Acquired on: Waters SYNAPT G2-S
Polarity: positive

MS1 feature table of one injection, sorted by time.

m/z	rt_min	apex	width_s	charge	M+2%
349.125	12.28	2.6e2	48	-	-
255.976	12.28	2.4e2	28	-	-
181.116	12.28	2.3e2	84	-	-
172.111	12.28	2.2e2	36	-	-
620.757	12.28	1.8e2	36	-	-
376.215	12.34	5.9e2	39	-	-
289.072	12.34	3.7e2	20	-	-
274.171	12.34	3.5e2	44	-	-
445.168	12.34	3.2e2	23	-	-
152.082	12.34	2.7e2	75	-	-
141.103	12.34	2.6e2	83	-	-
258.141	12.34	2.1e2	23	-	-
202.133	12.34	2.0e2	48	-	-
305.158	12.39	4.0e2	64	-	-
577.246	12.39	3.8e2	48	-	-
327.380	12.39	3.8e2	49	-	-
845.711	12.39	3.3e2	23	-	-
104.071	12.39	3.3e2	59	-	-
449.204	12.39	3.0e2	44	-	-
130.160	12.39	2.3e2	84	-	-
205.108	12.39	2.1e2	39	-	-
286.952	12.39	1.9e2	64	-	-
829.736	12.39	1.8e2	23	-	-
840.686	12.39	1.7e2	75	-	-
259.115	12.47	4.5e2	28	-	-
740.755	12.47	4.0e2	72	-	-
277.106	12.47	4.0e2	28	-	-
359.205	12.47	3.3e2	36	-	-
504.847	12.47	2.9e2	48	-	-
203.132	12.47	2.9e2	31	-	-
132.080	12.47	2.4e2	33	-	-
228.233	12.47	1.8e2	28	-	-
122.097	12.53	1.1e3	159	-	-
164.119	12.53	7.1e2	219	-	-
598.839	12.53	6.0e2	33	-	-
761.569	12.53	4.8e2	24	-	-
102.129	12.53	4.7e2	31	-	-
259.152	12.53	3.3e2	56	-	-
350.260	12.53	3.2e2	28	-	-
441.300	12.53	2.7e2	60	-	-
156.081	12.53	2.4e2	56	-	-
178.098	12.53	2.3e2	48	-	-
572.833	12.53	2.3e2	43	-	-
304.301	12.53	2.2e2	67	-	-
688.739	12.53	2.1e2	100	-	-
186.104	12.53	1.3e2	36	-	-
446.888	12.61	1.3e3	44	-	-
315.178	12.61	8.8e2	56	-	-
381.109	12.61	6.4e2	84	-	-
245.138	12.61	4.1e2	39	-	-
285.202	12.61	3.9e2	118	-	-
227.128	12.61	3.6e2	28	-	-
376.221	12.61	3.6e2	28	-	-
182.191	12.61	3.4e2	56	-	-
639.263	12.61	3.1e2	44	-	-
366.239	12.61	2.3e2	43	-	-
467.206	12.66	5.4e2	33	-	-
261.134	12.66	4.8e2	28	-	-
103.076	12.66	4.0e2	75	-	-
401.141	12.66	3.6e2	40	-	-
156.042	12.66	3.1e2	59	-	-
415.151	12.66	2.9e2	28	-	-
277.102	12.66	2.8e2	48	-	-
290.847	12.66	2.6e2	28	-	-
305.099	12.66	2.6e2	72	-	-
637.240	12.66	2.1e2	56	-	-
595.234	12.66	1.9e2	52	-	-
470.805	12.66	1.7e2	33	-	-
179.064	12.74	1.1e3	243	-	-
245.100	12.74	1.0e3	247	-	-
111.092	12.74	1.0e3	220	-	-
152.119	12.74	7.1e2	59	-	-
297.241	12.74	6.2e2	40	-	-
150.977	12.74	4.4e2	83	-	-
190.134	12.74	3.5e2	56	-	-
831.685	12.74	3.4e2	64	-	-
353.209	12.74	3.2e2	56	-	-
371.162	12.74	3.0e2	20	-	-
285.205	12.80	2.9e2	56	-	-
537.354	12.80	2.9e2	28	-	-
126.079	12.80	2.6e2	44	-	-
165.048	12.80	2.2e2	95	-	-
176.083	12.80	1.7e2	20	-	-
483.175	12.86	7.9e2	28	-	-
289.155	12.86	3.8e2	36	-	-
165.102	12.86	3.5e2	71	-	-
192.113	12.86	3.3e2	87	-	-
122.072	12.86	2.4e2	31	-	-
329.194	12.86	2.3e2	28	-	-
399.249	12.86	2.1e2	52	-	-
255.121	12.94	4.9e2	51	-	-
207.110	12.94	4.6e2	36	-	-
139.087	12.94	4.4e2	63	-	-
609.761	12.94	3.0e2	31	-	-
303.142	12.94	1.5e2	56	-	-
144.081	12.99	5.5e2	31	-	-
133.076	12.99	4.5e2	124	-	-
147.092	12.99	3.8e2	139	-	-
175.124	12.99	3.6e2	64	-	-
400.216	12.99	3.4e2	60	-	-
356.191	12.99	3.3e2	41	-	-
125.108	13.07	1.9e3	230	-	-
333.094	13.07	1.2e3	195	-	-
289.068	13.07	7.6e2	63	-	-
207.124	13.07	4.7e2	28	-	-
280.096	13.07	4.1e2	53	-	-
377.214	13.07	3.7e2	40	-	-
162.114	13.07	2.9e2	31	-	-
121.077	13.07	2.8e2	33	-	-
189.113	13.13	1.5e3	25	-	-
150.103	13.13	9.4e2	223	-	-
162.103	13.13	9.2e2	243	-	-
179.129	13.13	3.4e2	51	-	-
287.147	13.13	3.0e2	72	-	-
353.079	13.13	2.6e2	28	-	-
138.056	13.13	2.3e2	52	-	-
345.183	13.13	2.2e2	31	-	-
375.214	13.21	1.9e3	243	-	-
213.112	13.21	1.8e3	15	-	-
421.147	13.21	9.1e2	230	-	-
109.077	13.21	9.1e2	61	-	-
290.074	13.21	9.1e2	108	-	-
271.151	13.21	7.6e2	76	-	-
331.209	13.21	7.2e2	15	-	-
107.061	13.21	6.7e2	23	-	-
558.096	13.21	6.4e2	28	-	-
449.198	13.21	6.4e2	23	-	-
341.266	13.21	5.6e2	15	-	-
151.098	13.21	5.5e2	16	-	-
318.124	13.21	5.3e2	31	-	-
123.941	13.21	5.3e2	15	-	-
370.869	13.21	4.9e2	20	-	-
218.108	13.21	4.8e2	115	-	-
191.129	13.21	4.7e2	28	-	-
610.179	13.21	4.5e2	28	-	-
125.083	13.27	2.5e3	235	-	-
148.087	13.27	2.2e3	25	-	-
146.981	13.27	2.0e3	48	-	-
110.072	13.27	9.6e2	252	-	-
244.924	13.27	9.4e2	12	-	-
139.915	13.27	8.8e2	31	-	-
178.123	13.27	8.5e2	12	-	-
100.112	13.27	8.5e2	15	-	-
464.859	13.27	8.1e2	12	-	-
820.773	13.27	7.7e2	12	-	-
463.874	13.27	7.6e2	12	-	-
259.915	13.27	7.1e2	20	-	-
136.087	13.27	6.8e2	25	-	-
700.768	13.27	6.0e2	15	-	-
275.889	13.27	6.0e2	12	-	-
216.923	13.27	5.9e2	15	-	-
206.886	13.27	5.5e2	28	-	-
646.760	13.27	5.5e2	20	-	-
380.897	13.27	5.2e2	15	-	-
667.821	13.27	5.0e2	12	-	-
236.167	13.27	4.9e2	40	-	-
292.073	13.27	4.9e2	20	-	-
631.112	13.27	4.6e2	23	-	-
699.785	13.27	4.6e2	31	-	-
493.226	13.27	4.3e2	28	-	-
509.197	13.27	4.2e2	23	-	-
549.195	13.27	3.9e2	43	-	-
656.796	13.27	3.7e2	48	-	-
138.092	13.27	3.5e2	43	-	-
188.118	13.27	3.5e2	223	-	-
658.789	13.27	3.1e2	20	-	-
164.144	13.27	2.6e2	187	-	-
158.097	13.33	1.3e3	68	-	-
494.806	13.33	8.8e2	28	-	-
426.821	13.33	6.7e2	25	-	-
266.842	13.33	5.9e2	28	-	-
465.171	13.41	2.1e3	12	-	-
133.064	13.46	1.3e3	21	-	-
130.958	13.46	1.1e3	12	-	-
115.979	13.46	7.2e2	36	-	-
174.089	13.46	3.1e2	36	-	-
156.890	13.54	2.1e3	16	-	-
213.889	13.54	1.8e3	13	-	-
197.917	13.54	1.4e3	16	-	-
225.911	13.54	1.4e3	20	-	-
127.980	13.54	5.4e2	28	-	-
202.896	13.54	4.8e2	33	-	-
186.901	13.54	4.1e2	33	-	-
114.964	13.60	7.5e2	24	-	-
126.990	13.60	6.8e2	24	-	-
111.969	13.68	1.2e3	33	-	-
279.864	13.68	1.1e3	52	-	-
357.843	13.68	1.1e3	47	-	-
100.932	13.68	6.0e2	60	-	-
139.964	13.68	5.8e2	28	-	-
260.889	13.68	4.6e2	36	-	-
247.893	13.74	1.7e3	44	-	-
307.860	13.74	1.6e3	39	-	-
201.887	13.74	1.6e3	39	-	-
124.957	13.74	1.5e3	24	-	-
172.862	13.74	1.3e3	28	-	-
193.917	13.74	1.2e3	52	-	-
258.886	13.74	1.1e3	23	-	-
217.860	13.74	8.3e2	28	-	-
219.898	13.74	8.2e2	36	-	-
186.956	13.74	6.8e2	28	-	-
219.930	13.74	6.7e2	60	-	-
408.788	13.74	5.1e2	20	-	-
156.966	13.74	4.3e2	39	-	-
131.971	13.74	3.5e2	31	-	-
124.977	13.74	3.5e2	39	-	-
233.875	13.74	3.3e2	39	-	-
173.869	13.74	3.2e2	36	-	-
201.866	13.74	2.9e2	36	-	-
255.947	13.74	2.7e2	43	-	-
131.951	13.79	2.2e3	28	-	-
172.977	13.79	2.1e3	43	-	-
275.888	13.79	1.6e3	39	-	-
145.930	13.79	1.3e3	36	-	-
234.862	13.79	1.2e3	28	-	-
101.940	13.79	1.2e3	47	-	-
276.885	13.79	1.2e3	36	-	-
135.993	13.79	1.2e3	28	-	-
392.814	13.79	1.1e3	41	-	-
303.883	13.79	1.1e3	39	-	-
322.889	13.79	9.0e2	28	-	-
453.784	13.79	6.2e2	34	-	-
173.984	13.79	5.4e2	36	-	-
138.960	13.79	5.0e2	20	-	-
110.961	13.79	4.3e2	47	-	-
155.960	13.79	4.2e2	47	-	-
102.013	13.79	4.1e2	55	-	-
425.782	13.79	3.9e2	31	-	-
168.918	13.79	3.3e2	36	-	-
137.947	13.79	3.2e2	32	-	-
363.792	13.79	3.2e2	20	-	-
174.878	13.79	3.2e2	31	-	-
171.419	13.79	3.1e2	24	-	-
240.393	13.79	2.9e2	23	-	-
226.393	13.79	2.3e2	15	-	-
191.940	13.87	2.4e3	55	-	-
411.756	13.87	1.3e3	23	-	-
246.862	13.87	9.2e2	36	-	-
188.938	13.87	7.3e2	43	-	-
222.960	13.87	6.1e2	52	-	-
136.463	13.87	5.6e2	28	-	-
177.968	13.87	5.1e2	31	-	-
260.862	13.87	5.0e2	39	-	-
238.934	13.87	4.8e2	28	-	-
228.891	13.87	4.5e2	28	-	-
216.932	13.87	4.3e2	36	-	-
224.908	13.87	4.2e2	39	-	-
255.945	13.87	3.8e2	71	-	-
325.867	13.87	3.1e2	24	-	-
295.835	13.87	3.0e2	39	-	-
114.935	13.87	2.5e2	24	-	-
212.938	13.87	2.0e2	40	-	-
192.923	13.93	1.0e3	36	-	-
213.923	13.93	8.0e2	75	-	-
160.964	13.93	7.5e2	44	-	-
367.828	13.93	7.5e2	43	-	-
177.902	13.93	5.6e2	39	-	-
133.912	13.93	5.4e2	75	-	-
196.410	13.93	5.3e2	28	-	-
308.860	13.93	3.9e2	28	-	-
276.876	13.93	3.5e2	16	-	-
210.934	13.93	3.1e2	28	-	-
408.852	13.93	3.0e2	24	-	-
329.844	13.93	2.8e2	28	-	-
159.968	13.93	2.1e2	34	-	-
386.830	13.93	1.9e2	36	-	-
295.869	13.93	1.9e2	31	-	-
489.733	13.93	1.8e2	20	-	-
269.910	14.01	1.0e3	79	-	-
218.868	14.01	7.6e2	44	-	-
201.956	14.01	6.7e2	60	-	-
211.931	14.01	4.3e2	28	-	-
166.933	14.01	4.2e2	63	-	-
152.923	14.01	3.6e2	44	-	-
348.889	14.01	3.2e2	31	-	-
251.907	14.01	2.7e2	60	-	-
185.929	14.01	2.3e2	44	-	-
145.978	14.01	2.0e2	28	-	-
128.972	14.06	3.4e2	71	-	-
375.850	14.06	2.8e2	36	-	-
408.823	14.06	1.9e2	28	-	-
206.947	14.06	1.9e2	55	-	-
130.978	14.14	3.6e2	59	-	-
258.861	14.14	3.3e2	23	-	-
115.940	14.14	3.0e2	39	-	-
264.934	14.14	1.7e2	24	-	-
149.907	14.20	7.8e2	60	-	-
389.813	14.20	4.5e2	28	-	-
220.930	14.20	3.6e2	55	-	-
156.041	14.20	3.0e2	16	-	-
301.079	14.25	3.6e2	36	-	-
263.898	14.25	2.2e2	44	-	-
369.833	14.25	2.1e2	20	-	-
425.788	14.25	1.9e2	23	-	-
219.933	14.33	5.4e2	44	-	-
313.884	14.33	2.6e2	47	-	-
375.854	14.33	2.5e2	13	-	-
199.944	14.33	2.2e2	32	-	-
194.941	14.33	2.0e2	31	-	-
402.811	14.33	1.5e2	28	-	-
325.860	14.33	1.5e2	39	-	-
157.962	14.39	3.8e2	44	-	-
251.898	14.39	3.2e2	24	-	-
432.776	14.47	2.4e2	28	-	-
341.030	14.47	2.1e2	40	-	-
165.922	14.47	1.7e2	60	-	-
313.877	14.52	1.6e2	24	-	-
288.924	14.60	2.6e2	34	-	-
408.854	14.60	2.2e2	28	-	-
328.879	14.60	1.1e2	31	-	-
309.082	14.66	3.8e2	39	-	-
335.857	14.66	3.4e2	28	-	-
348.888	14.66	1.5e2	19	-	-
270.908	14.79	5.6e2	71	-	-
